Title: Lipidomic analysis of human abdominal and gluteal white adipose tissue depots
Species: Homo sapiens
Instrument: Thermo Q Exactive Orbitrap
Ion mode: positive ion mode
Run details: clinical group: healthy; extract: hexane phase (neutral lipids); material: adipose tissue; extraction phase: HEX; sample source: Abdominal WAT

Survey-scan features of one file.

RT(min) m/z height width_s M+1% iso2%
2.55 919.8165 4.0e4 64 - -
2.55 260.1576 3.8e4 43 - -
2.60 388.2620 1.3e6 11 21 -
2.60 330.3370 2.2e5 157 24 -
2.60 353.2690 2.0e5 24 - -
2.60 377.3101 6.5e4 171 - -
2.60 560.4166 6.0e4 16 - -
2.60 774.5495 5.6e4 158 - -
2.60 688.5224 5.2e4 53 - -
2.60 482.8560 5.2e4 88 - -
2.60 320.3163 5.1e4 16 - -
2.60 711.5970 5.0e4 107 - -
2.60 404.3377 4.5e4 93 - -
2.60 754.6187 3.9e4 13 - -
2.64 331.2246 1.8e5 19 - -
2.64 326.2691 1.3e5 16 - -
2.64 285.2428 8.6e4 176 - -
2.64 395.7902 7.0e4 174 - -
2.64 508.3690 4.4e4 48 - -
2.69 311.2947 2.8e5 11 - -
2.69 356.3527 1.3e5 19 - -
2.69 342.3734 7.6e4 104 - -
2.69 580.9176 7.0e4 96 - -
2.69 427.2462 7.0e4 85 - -
2.69 906.7765 4.2e4 40 - -
2.73 448.4156 2.0e5 16 - -
2.73 472.3640 1.1e5 24 - -
2.73 299.2221 1.0e5 19 - -
2.73 558.9048 7.0e4 168 - -
2.73 342.3005 6.6e4 131 - -
2.73 344.2433 4.6e4 64 - -
2.73 362.2904 4.4e4 72 - -
2.73 315.2728 4.2e4 21 - -
2.78 504.3913 3.7e4 13 - -
2.82 251.0470 6.1e5 13 14 -
2.82 408.2304 3.3e5 13 - -
2.82 363.1721 8.8e4 19 - -
2.82 448.3391 8.7e4 173 - -
2.82 428.3376 8.5e4 29 - -
2.86 321.2425 1.4e5 11 - -
2.86 615.4872 9.9e4 152 - -
2.86 601.5234 4.1e4 123 - -
2.91 690.4580 1.3e5 11 - -
2.91 485.1135 6.9e4 19 - -
2.91 602.9307 6.4e4 131 - -
2.91 445.1210 4.2e4 16 - -
2.95 417.3017 2.5e5 488 - -
2.95 463.1315 2.3e5 27 40 -
2.95 480.1581 1.4e5 27 37 -
2.95 492.3643 1.2e5 77 53 -
2.95 371.1018 6.4e4 40 - -
2.95 646.9566 4.9e4 40 - -
2.95 258.2069 3.7e4 19 - -
3.00 604.4429 2.6e5 13 - -
3.00 333.3003 1.8e5 149 - -
3.00 323.2221 1.8e5 13 - -
3.00 571.4615 1.4e5 141 - -
3.00 544.3858 1.2e5 13 - -
3.00 508.1895 8.9e4 24 - -
3.00 504.3208 5.4e4 117 - -
3.00 448.8385 5.2e4 24 - -
3.04 514.8788 8.6e4 123 - -
3.04 491.1127 8.1e4 152 - -
3.04 450.3218 7.3e4 61 - -
3.04 422.2906 5.2e4 59 - -
3.04 838.7478 4.4e4 88 - -
3.04 447.8446 4.2e4 96 - -
3.04 440.3179 4.0e4 29 - -
3.09 526.4322 5.2e5 227 32 -
3.09 500.3594 1.3e5 11 - -
3.09 765.6445 5.1e4 195 - -
3.09 791.5930 4.6e4 16 - -
3.09 360.3630 4.5e4 13 - -
3.09 722.5942 4.5e4 67 - -
3.09 316.2850 4.5e4 29 - -
3.13 284.3316 9.3e5 219 21 -
3.13 560.4168 4.7e5 11 32 -
3.13 411.1726 1.0e5 54 - -
3.13 456.2306 6.8e4 43 - -
3.13 334.3317 4.7e4 19 - -
3.17 464.3592 1.2e6 518 27 -
3.17 380.3377 4.7e5 13 - -
3.17 363.3108 1.9e5 16 - -
3.17 313.3662 1.1e5 483 - -
3.17 554.4185 9.2e4 315 - -
3.17 306.3004 7.6e4 72 - -
3.17 703.5404 7.2e4 133 - -
3.22 646.4548 5.5e4 64 - -
3.22 576.3778 4.9e4 21 - -
3.22 297.2793 4.6e4 16 - -
3.22 396.3684 3.7e4 29 - -
3.26 516.3907 6.5e5 11 30 -
3.26 482.4060 6.4e5 184 27 -
3.26 336.3112 5.1e5 16 - -
3.26 319.2847 5.1e5 13 - -
3.26 311.2565 1.2e5 107 - -
3.26 341.2690 8.9e4 195 - -
3.26 659.5141 8.3e4 155 - -
3.26 426.3246 7.0e4 61 - -
3.26 299.2221 5.0e4 30 - -
3.26 548.3470 4.8e4 117 - -
3.26 751.6293 4.2e4 61 - -
3.31 376.2701 2.1e5 11 - -
3.31 289.2741 1.5e5 99 - -
3.31 352.3215 1.4e5 16 - -
3.31 369.3844 6.0e4 40 - -
3.31 356.2788 5.0e4 21 - -
3.31 336.1290 4.2e4 53 - -
3.35 275.2584 3.8e5 16 - -
3.35 728.4882 2.5e5 11 - -
3.35 746.5633 1.2e5 264 45 -
3.35 790.5891 1.0e5 176 - -
3.35 477.0972 8.6e4 230 - -
3.35 536.8921 7.4e4 206 - -
3.35 470.8530 7.1e4 139 - -
3.35 624.4415 6.7e4 83 - -
3.35 865.7691 5.9e4 158 - -
3.35 460.2939 5.6e4 131 - -
3.40 702.4947 1.2e6 11 42 -
3.40 420.3327 7.6e5 536 24 -
3.40 438.3797 7.4e5 139 - -
3.40 472.3640 6.3e5 13 - -
3.40 267.1230 2.3e5 11 - -
3.40 700.4594 2.2e5 11 - -
3.40 721.3895 2.0e5 11 - -
3.40 412.3060 1.5e5 11 - -
3.40 323.1852 1.0e5 11 - -
3.40 292.2849 1.0e5 13 - -
3.40 320.3162 8.5e4 29 - -
3.40 500.3954 8.0e4 72 - -
3.40 356.3891 7.1e4 117 - -
3.40 541.4511 6.3e4 109 - -
3.40 385.3792 5.8e4 38 - -
3.40 427.3897 5.4e4 35 - -
3.40 544.4228 4.7e4 35 - -
3.40 398.1741 4.2e4 93 - -
3.44 315.2324 5.5e5 11 - -
3.44 328.3578 1.0e5 238 - -
3.44 672.4477 5.7e4 11 - -
3.44 251.1644 4.9e4 35 - -
3.44 363.2526 4.1e4 19 - -
3.49 315.2723 4.6e4 11 - -
3.49 557.4449 4.6e4 32 - -
3.53 360.3112 9.4e5 11 - -
3.53 332.2799 4.6e5 11 - -
3.53 448.3636 4.6e4 24 - -
3.58 281.2115 4.3e4 11 - -
3.62 428.3378 5.5e5 11 29 -
3.62 267.2323 4.4e4 30 - -
3.62 400.2547 4.0e4 16 - -
3.67 394.3533 5.8e5 128 12 -
3.67 485.3611 1.8e5 16 - -
3.67 427.3577 9.6e4 14 - -
3.67 429.1226 5.0e4 91 - -
3.76 654.3329 7.2e5 133 40 8
3.76 637.3059 1.9e5 99 35 -
3.76 901.8058 5.6e4 192 - -
3.76 466.3639 4.8e4 30 - -
3.80 377.3268 1.2e5 211 - -
3.80 379.8564 6.1e4 203 - -
3.80 672.5264 5.9e4 85 - -
3.80 373.2957 4.3e4 24 - -
3.80 447.8443 4.1e4 30 - -
3.85 418.3171 2.9e5 11 - -
3.85 446.3484 9.5e4 66 - -
3.85 370.1289 4.8e4 24 - -
3.85 325.2723 4.6e4 27 - -
3.89 384.3113 2.8e5 13 - -
3.89 353.3421 2.3e5 13 - -
3.89 398.3999 1.2e5 16 - -
3.89 370.3686 1.0e5 24 - -
3.89 628.4995 9.0e4 109 - -
3.89 372.1666 6.3e4 133 - -
3.89 586.5418 5.0e4 32 - -
3.89 430.8544 4.9e4 168 - -
3.93 350.3269 3.1e5 123 22 -
3.93 359.3719 1.5e5 125 - -
3.93 376.3257 7.2e4 109 - -
3.93 294.9394 5.1e4 24 - -
3.93 358.8544 5.1e4 43 - -
3.93 286.3108 4.7e4 27 - -
3.98 399.1786 5.3e5 467 21 -
3.98 256.2639 2.3e5 21 - -
3.98 453.3987 9.6e4 123 - -
3.98 453.3423 6.2e4 32 - -
4.02 298.3473 1.8e5 152 - -
4.07 300.2901 4.9e5 517 - -
4.07 682.3641 2.8e5 182 45 -
4.07 584.4737 1.3e5 241 45 -
4.07 429.2617 6.8e4 104 - -
4.07 385.8735 5.1e4 37 - -
4.07 509.8754 5.0e4 19 - -
4.11 554.1769 6.6e5 21 - -
4.11 518.3698 2.4e5 13 - -
4.11 556.1745 1.9e5 21 - -
4.11 452.3379 6.1e4 29 - -
4.11 564.3595 5.8e4 32 - -
4.16 358.3684 5.9e5 93 - -
4.16 618.3495 6.4e4 75 - -
4.16 602.4286 5.8e4 19 - -
